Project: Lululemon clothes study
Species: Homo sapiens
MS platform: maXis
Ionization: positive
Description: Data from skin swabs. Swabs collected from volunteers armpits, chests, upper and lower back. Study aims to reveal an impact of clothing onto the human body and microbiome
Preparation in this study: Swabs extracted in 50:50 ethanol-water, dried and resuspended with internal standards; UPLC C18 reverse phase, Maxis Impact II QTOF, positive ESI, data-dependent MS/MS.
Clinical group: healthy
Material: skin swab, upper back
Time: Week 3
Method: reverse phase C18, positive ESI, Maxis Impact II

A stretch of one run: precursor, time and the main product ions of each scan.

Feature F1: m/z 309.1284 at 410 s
(90.0662 4)  (105.0677 4)  (107.0735 5)  (113.0566 4)  (121.0971 3)  (136.1158 4)  (151.1155 6)  (153.1660 4)  (179.0355 2)  (207.1806 5)  (228.2579 2)  (229.1976 4)  (231.1161 4)  (258.8624 4)  (259.8695 3)  (273.6958 2)  (275.2432 2)  (290.2574 3)  (291.2863 5)  (293.2404 4)  (293.3360 4)  (309.1304 100)

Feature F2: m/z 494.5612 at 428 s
(90.9794 1)  (133.0846 2)  (151.0953 2)  (161.0446 2)  (177.1058 2)  (188.1007 2)  (205.0705 2)  (206.0470 1)  (242.2707 1)  (265.1578 2)  (268.2981 2)  (270.3114 5)  (271.3199 2)  (333.1851 2)  (395.2443 1)  (413.3219 24)  (414.3278 6)  (437.2631 1)  (457.3781 2)  (479.3946 3)  (492.1745 1)  (494.5648 100)

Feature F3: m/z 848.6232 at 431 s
(89.0573 9)  (113.0610 6)  (117.0858 8)  (121.0271 6)  (131.0723 10)  (133.0849 35)  (134.0860 11)  (141.1603 6)  (175.0956 7)  (177.1118 12)  (179.1317 6)  (221.1354 5)  (241.2542 9)  (242.2606 7)  (265.1671 6)  (285.2751 12)  (299.1805 5)  (415.2400 5)  (506.3505 6)  (515.2600 13)  (831.6042 9)  (848.6317 100)

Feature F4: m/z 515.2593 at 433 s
(89.0621 5)  (133.0867 4)  (141.0932 4)  (151.1077 3)  (157.1824 3)  (164.1183 3)  (177.1129 5)  (217.0913 3)  (221.1505 3)  (225.1428 3)  (239.1577 3)  (240.1554 4)  (285.0965 4)  (285.2714 3)  (323.2341 4)  (348.2734 4)  (435.3152 6)  (435.3681 16)  (436.3725 8)  (494.2746 3)  (513.3593 9)  (515.2608 100)

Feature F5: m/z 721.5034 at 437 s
(96.0887 9)  (101.0950 14)  (109.0964 10)  (115.0773 10)  (133.0871 9)  (162.9672 11)  (169.1206 14)  (187.1517 11)  (203.1816 9)  (244.2247 11)  (275.1246 9)  (293.2238 9)  (299.1703 9)  (343.8686 9)  (355.2243 10)  (407.3041 11)  (413.3187 9)  (421.3413 11)  (616.3044 13)  (703.4223 9)  (718.4758 9)  (721.5051 100)

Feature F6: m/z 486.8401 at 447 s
(83.0875 38)  (85.1018 61)  (89.0595 89)  (127.1493 62)  (133.0872 89)  (141.1665 37)  (144.0727 37)  (195.0939 40)  (210.1178 39)  (221.1391 100)  (265.1625 41)  (289.2203 37)  (373.2121 42)  (373.7421 42)  (375.1949 37)  (421.2417 47)  (476.3537 37)  (478.3266 96)  (478.8302 49)  (481.2953 39)  (484.8397 43)  (486.8340 38)

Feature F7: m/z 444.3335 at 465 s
(77.0603 8)  (99.0800 10)  (101.0912 7)  (115.0766 9)  (115.1139 68)  (116.1125 9)  (117.0914 100)  (118.0936 17)  (173.1537 29)  (174.1577 9)  (175.1328 33)  (176.1350 15)  (232.1900 8)  (233.1746 32)  (234.1331 8)  (234.1764 16)  (291.2148 8)  (309.2384 8)  (350.2469 9)  (367.2880 11)  (428.3574 8)  (442.4648 10)

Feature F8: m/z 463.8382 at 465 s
(81.0327 17)  (115.1131 100)  (116.1148 17)  (117.0940 26)  (173.1541 71)  (174.1562 14)  (177.1096 13)  (191.1602 14)  (214.1555 21)  (215.1304 13)  (215.1597 15)  (231.1925 33)  (243.1769 13)  (307.2463 22)  (331.2097 15)  (347.2842 13)  (371.2395 20)  (383.3102 43)  (429.2860 20)  (449.3737 15)  (455.3255 13)  (455.8281 17)

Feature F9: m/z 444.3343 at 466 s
(87.0473 5)  (87.0845 6)  (101.0953 5)  (102.1006 5)  (115.0745 9)  (115.1105 44)  (116.1143 10)  (117.0911 100)  (118.0944 16)  (135.1009 12)  (173.1529 27)  (173.2137 5)  (174.1561 7)  (175.1323 56)  (176.1008 6)  (176.1319 8)  (233.1750 29)  (233.2071 6)  (291.2148 12)  (349.2633 11)  (361.3535 5)  (428.3564 7)

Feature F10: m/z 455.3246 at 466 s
(81.0306 15)  (101.0949 7)  (115.0756 6)  (115.1121 77)  (116.1144 6)  (117.0913 100)  (118.0937 6)  (173.1529 86)  (174.1590 9)  (175.1325 61)  (176.1357 7)  (185.1346 5)  (231.1957 24)  (233.1739 31)  (249.2046 6)  (289.2361 9)  (291.2165 8)  (307.2403 5)  (347.2830 7)  (367.2676 5)  (387.2700 7)  (425.3123 5)

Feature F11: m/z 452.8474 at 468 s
(81.0307 14)  (101.0971 6)  (115.1123 77)  (117.0911 100)  (118.0953 8)  (159.1379 5)  (173.1533 100)  (174.1548 11)  (175.1321 82)  (176.1371 9)  (185.1351 6)  (214.1522 7)  (231.1929 18)  (233.1749 46)  (234.1776 8)  (249.2058 8)  (251.1830 5)  (291.2142 8)  (307.2505 5)  (309.2322 5)  (349.2595 11)  (369.2550 5)

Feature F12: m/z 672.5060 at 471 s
(145.1140 6)  (145.1500 8)  (171.0966 7)  (175.1237 6)  (193.0487 7)  (209.1570 6)  (211.0246 7)  (220.0495 7)  (257.2463 9)  (265.1735 8)  (283.2659 8)  (301.3432 9)  (307.1057 6)  (313.2751 7)  (406.1942 7)  (480.3943 6)  (652.5140 8)  (669.4505 6)  (670.4587 17)  (670.5001 10)  (670.9581 20)  (672.5096 100)

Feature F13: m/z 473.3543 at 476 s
(115.0755 16)  (115.1107 67)  (115.1517 13)  (117.0921 100)  (117.1218 15)  (119.1087 16)  (135.1004 18)  (173.1503 25)  (175.1304 80)  (233.1734 31)  (234.1862 15)  (237.9870 14)  (251.0461 18)  (251.1837 22)  (257.1537 14)  (271.1905 18)  (291.2196 22)  (292.2211 20)  (349.2654 14)  (367.2858 16)  (434.3107 15)  (471.3607 32)

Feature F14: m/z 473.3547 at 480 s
(99.0797 7)  (101.0969 15)  (115.0744 9)  (115.1119 65)  (116.1152 7)  (117.0909 100)  (118.0944 13)  (135.1025 3)  (173.1162 4)  (173.1521 41)  (174.1567 8)  (175.1317 60)  (176.1367 3)  (231.1985 5)  (233.1730 39)  (234.1771 5)  (291.2137 16)  (309.2277 4)  (367.2686 3)  (407.2984 5)  (425.3115 3)  (465.3383 3)

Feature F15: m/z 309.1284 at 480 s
(135.1139 7)  (218.8639 5)  (220.1917 5)  (226.0098 2)  (229.1583 7)  (230.2872 11)  (309.1310 100)

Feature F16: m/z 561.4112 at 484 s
(99.0820 66)  (108.0858 34)  (114.8616 25)  (115.0734 29)  (115.1115 32)  (117.0929 62)  (118.0919 25)  (133.0824 33)  (134.1229 25)  (157.1231 100)  (159.1334 29)  (175.1318 60)  (215.1640 41)  (233.1734 43)  (261.7094 28)  (273.2136 25)  (290.7193 28)  (333.2571 27)  (352.9645 27)  (354.2415 26)  (365.2860 30)  (465.3539 27)

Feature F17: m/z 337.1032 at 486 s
(99.0472 25)  (151.0957 19)  (163.1098 25)  (251.2474 25)  (335.1944 9)  (335.2965 25)  (337.1054 100)

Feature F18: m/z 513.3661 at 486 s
(81.0312 27)  (102.0987 11)  (115.1122 44)  (117.0911 89)  (159.1374 14)  (173.1530 100)  (174.1571 18)  (175.1338 48)  (176.1273 15)  (189.1500 22)  (231.1952 37)  (233.1731 26)  (234.1768 12)  (235.1731 13)  (249.2095 15)  (292.2312 17)  (371.2457 12)  (408.3060 15)  (425.3246 11)  (429.2819 19)  (456.3237 11)  (485.3416 20)

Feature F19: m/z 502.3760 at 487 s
(101.0934 17)  (115.0724 21)  (115.1122 58)  (117.0920 100)  (117.1224 14)  (135.1022 17)  (159.1437 23)  (164.9002 15)  (173.1536 38)  (175.1321 99)  (175.1589 14)  (176.1379 28)  (233.1751 71)  (234.1760 22)  (251.1904 15)  (263.2326 15)  (309.2273 19)  (349.2581 39)  (367.2657 28)  (424.2082 16)  (483.3284 16)  (499.3954 25)

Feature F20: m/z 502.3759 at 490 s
(99.0799 12)  (101.0958 6)  (115.0763 16)  (115.1117 67)  (116.1148 7)  (117.0913 100)  (118.0926 5)  (135.1019 4)  (157.1229 5)  (173.1526 48)  (174.1573 7)  (175.1320 64)  (176.1367 7)  (191.1632 4)  (231.1911 4)  (233.1737 28)  (234.1775 4)  (251.1828 4)  (291.2147 13)  (292.2187 5)  (407.3058 8)  (483.3472 4)

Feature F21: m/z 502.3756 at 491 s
(99.0816 4)  (101.0966 7)  (115.0760 22)  (115.1116 75)  (116.1147 6)  (117.0910 100)  (118.0951 9)  (135.1006 6)  (159.1398 4)  (173.1168 6)  (173.1529 56)  (174.1547 4)  (175.1326 70)  (176.1348 6)  (231.1951 4)  (233.1756 31)  (234.1785 10)  (291.2182 13)  (292.2198 4)  (309.2254 4)  (349.2592 10)  (425.3025 5)

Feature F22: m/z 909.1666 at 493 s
(101.0964 28)  (115.1123 38)  (117.0909 43)  (135.1002 11)  (157.1220 14)  (158.1326 11)  (173.1264 12)  (173.1522 100)  (174.1577 11)  (175.1313 49)  (231.1948 27)  (233.1723 41)  (235.1867 10)  (249.2076 13)  (291.2144 34)  (292.2211 12)  (349.2599 26)  (408.2963 10)  (447.3391 10)  (524.3834 11)  (524.8521 9)  (832.6288 10)

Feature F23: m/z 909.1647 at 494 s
(101.0976 29)  (115.0757 46)  (115.1097 85)  (116.1114 14)  (117.0915 100)  (173.1525 88)  (174.1556 24)  (175.1312 76)  (176.1324 14)  (231.1944 58)  (233.1765 40)  (289.2397 15)  (291.2197 22)  (307.2393 15)  (309.2283 14)  (310.1293 14)  (349.2539 27)  (407.3096 14)  (408.3008 18)  (426.4951 15)  (465.3436 23)  (523.4068 16)

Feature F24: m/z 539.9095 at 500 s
(81.0316 15)  (99.0805 6)  (101.0963 9)  (115.0758 7)  (115.1120 76)  (116.1151 7)  (117.0911 79)  (135.1012 4)  (173.1535 100)  (174.1560 9)  (175.1328 40)  (176.1359 5)  (185.1334 9)  (214.1544 17)  (231.1954 25)  (233.1747 26)  (243.1764 6)  (272.1962 5)  (289.2375 5)  (291.2147 10)  (347.2776 4)  (349.2597 4)

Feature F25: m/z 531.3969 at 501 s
(99.0814 7)  (101.0966 8)  (115.0768 12)  (115.1117 66)  (116.1159 4)  (117.0914 100)  (118.0951 8)  (135.1020 5)  (157.1216 4)  (159.1421 5)  (173.1536 54)  (174.1575 6)  (175.1327 56)  (176.1356 8)  (231.1960 6)  (233.1732 40)  (234.1743 5)  (291.2168 11)  (349.2604 5)  (407.3037 4)  (425.3128 4)  (483.3536 4)

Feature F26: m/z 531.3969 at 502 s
(99.0792 5)  (101.0963 13)  (115.0745 13)  (115.1116 62)  (116.1130 6)  (117.0911 100)  (117.1198 4)  (118.0947 10)  (159.1377 3)  (173.1529 60)  (174.1543 7)  (175.1321 64)  (176.1374 10)  (231.1548 5)  (231.1950 7)  (233.1737 35)  (234.1785 5)  (291.2141 17)  (309.2290 4)  (349.2599 7)  (367.2687 4)  (407.2966 7)

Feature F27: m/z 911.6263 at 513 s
(87.0419 16)  (99.0742 18)  (101.0791 22)  (101.0991 19)  (115.0754 22)  (115.1123 35)  (133.0872 28)  (135.0997 24)  (157.1263 14)  (159.1467 14)  (173.1548 100)  (175.1341 22)  (231.1948 40)  (233.1750 20)  (234.2517 19)  (291.1783 18)  (309.1067 16)  (349.2529 17)  (465.3542 15)  (581.3911 21)  (582.8999 30)  (844.5213 16)

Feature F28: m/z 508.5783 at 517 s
(107.0859 2)  (192.9994 4)  (267.1430 5)  (270.3174 4)  (272.3303 5)  (281.0254 3)  (284.3270 13)  (285.7726 8)  (299.3507 5)  (344.2339 4)  (427.3260 5)  (493.9909 1)  (506.5683 7)  (508.5797 100)

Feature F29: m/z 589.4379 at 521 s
(99.0813 11)  (101.0965 6)  (115.0749 15)  (115.1113 65)  (116.1144 12)  (117.0913 100)  (118.0948 9)  (135.0995 4)  (157.1236 7)  (173.1534 81)  (174.1573 8)  (175.1325 61)  (176.1359 7)  (231.1609 4)  (231.1950 12)  (233.1743 47)  (234.1794 8)  (291.2180 18)  (292.2198 7)  (309.2307 5)  (349.2576 9)  (407.3022 5)

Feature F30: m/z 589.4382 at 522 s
(99.0805 10)  (101.0963 11)  (115.0746 14)  (115.1122 74)  (116.1162 5)  (117.0915 100)  (118.0924 8)  (135.1023 8)  (173.1531 62)  (174.1557 13)  (175.1327 92)  (176.1360 8)  (231.1926 5)  (232.1957 4)  (233.1747 30)  (234.1802 4)  (251.1837 4)  (291.2167 14)  (292.2168 5)  (349.2574 11)  (407.2990 4)  (465.3425 4)

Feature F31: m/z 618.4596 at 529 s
(99.0807 7)  (101.0946 8)  (115.0760 7)  (115.1113 57)  (116.1148 8)  (117.0907 100)  (118.0907 5)  (157.1222 4)  (173.1180 5)  (173.1524 51)  (174.1543 7)  (175.1306 54)  (176.1344 7)  (231.1933 13)  (233.1724 30)  (251.1854 8)  (291.2136 18)  (292.2229 6)  (309.2256 7)  (349.2547 8)  (465.3411 5)  (466.3474 4)

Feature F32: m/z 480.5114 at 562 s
(115.1094 8)  (117.0968 10)  (118.0984 11)  (161.8557 2)  (173.1534 10)  (175.1428 22)  (209.0340 4)  (219.0324 4)  (228.2372 9)  (229.2281 10)  (231.0771 9)  (234.1509 6)  (256.2624 12)  (285.3018 10)  (291.2222 10)  (310.2138 5)  (318.9023 5)  (423.2321 6)  (441.1663 5)  (465.3565 7)  (477.1716 7)  (480.5129 100)

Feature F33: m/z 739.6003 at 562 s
(115.0645 7)  (115.1087 11)  (135.1026 6)  (173.1542 17)  (175.1319 6)  (189.1595 6)  (233.1783 7)  (272.1918 8)  (283.2631 12)  (284.2634 6)  (290.2306 7)  (368.2840 7)  (563.3718 8)  (711.2188 7)  (735.4914 7)  (735.6287 9)  (735.9930 12)  (736.4901 8)  (736.5676 9)  (736.6286 7)  (737.5007 11)  (739.6052 100)

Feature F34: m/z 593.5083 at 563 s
(117.0903 9)  (134.9799 9)  (192.0215 7)  (267.2280 6)  (269.2436 9)  (271.2557 8)  (280.2951 12)  (306.1409 9)  (311.2950 20)  (327.2892 6)  (328.3312 9)  (337.2609 7)  (351.8991 9)  (496.3358 7)  (561.3552 15)  (563.3859 6)  (577.7276 6)  (578.5560 6)  (590.4094 8)  (591.4356 8)  (591.4938 7)  (593.5100 100)

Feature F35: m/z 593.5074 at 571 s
(115.1071 9)  (173.1494 7)  (173.1715 8)  (233.1772 13)  (255.1877 7)  (285.2375 6)  (295.2646 6)  (316.1836 8)  (324.2982 6)  (387.2599 7)  (425.3030 8)  (439.2937 12)  (466.2972 7)  (467.2954 10)  (474.3258 9)  (503.3297 6)  (563.3852 5)  (564.3594 6)  (573.8562 6)  (591.3284 7)  (591.5125 8)  (593.5078 100)

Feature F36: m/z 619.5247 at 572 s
(101.0949 7)  (117.0907 14)  (173.1536 8)  (215.1443 9)  (217.1880 9)  (305.8688 9)  (313.2019 7)  (368.3790 7)  (438.3092 10)  (447.2811 11)  (451.1982 7)  (467.3026 7)  (473.2768 8)  (478.0022 7)  (496.3485 7)  (496.8367 8)  (540.2902 8)  (575.3599 8)  (584.3658 7)  (612.4142 10)  (618.0057 8)  (619.5266 100)

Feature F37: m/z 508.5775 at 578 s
(115.1113 2)  (255.1494 4)  (256.2990 4)  (268.3159 4)  (270.3089 6)  (270.8074 3)  (271.3254 4)  (272.2578 7)  (283.2899 6)  (283.3168 3)  (284.3300 4)  (298.3493 6)  (300.8807 2)  (354.8297 6)  (451.5449 2)  (458.1450 3)  (486.3235 5)  (492.3057 4)  (500.9643 2)  (506.3318 4)  (506.4753 2)  (508.5791 100)

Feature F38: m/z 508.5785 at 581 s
(173.1609 7)  (210.1233 8)  (226.2224 7)  (227.0169 3)  (253.2664 8)  (254.2658 6)  (256.3037 16)  (258.3051 6)  (270.3126 16)  (284.3501 9)  (286.3348 8)  (292.9062 2)  (299.2903 5)  (299.3661 8)  (368.2488 9)  (371.2088 3)  (506.5020 8)  (508.5794 100)

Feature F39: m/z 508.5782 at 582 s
(254.2460 4)  (255.2352 4)  (256.3021 4)  (268.2832 4)  (270.3140 5)  (284.3265 5)  (298.3453 3)  (318.7594 6)  (325.3171 4)  (379.7794 6)  (418.3657 3)  (493.3445 3)  (503.8253 3)  (505.9911 5)  (506.5692 4)  (508.5795 100)

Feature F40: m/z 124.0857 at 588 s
(82.9477 29)  (124.0864 100)

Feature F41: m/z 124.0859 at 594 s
(114.0453 6)  (124.0871 100)

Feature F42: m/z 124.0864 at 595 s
(97.0787 7)  (124.0878 100)

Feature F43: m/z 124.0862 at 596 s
(123.0931 12)  (123.9648 10)  (124.0862 100)

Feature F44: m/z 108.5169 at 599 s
(89.9526 73)  (97.0100 98)  (100.0163 51)  (100.9565 49)  (107.0136 100)

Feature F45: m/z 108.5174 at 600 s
(86.0061 87)  (89.0014 81)  (89.0146 77)  (90.9451 51)  (97.0070 83)  (98.0170 100)  (100.0164 51)  (100.0323 64)

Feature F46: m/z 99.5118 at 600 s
(76.9341 46)  (77.9998 39)  (80.9933 54)  (83.0856 34)  (86.9450 38)  (88.0049 92)  (88.0255 58)  (91.0249 42)  (92.9521 39)  (97.0081 38)  (97.0289 100)  (97.9519 34)  (98.0051 46)
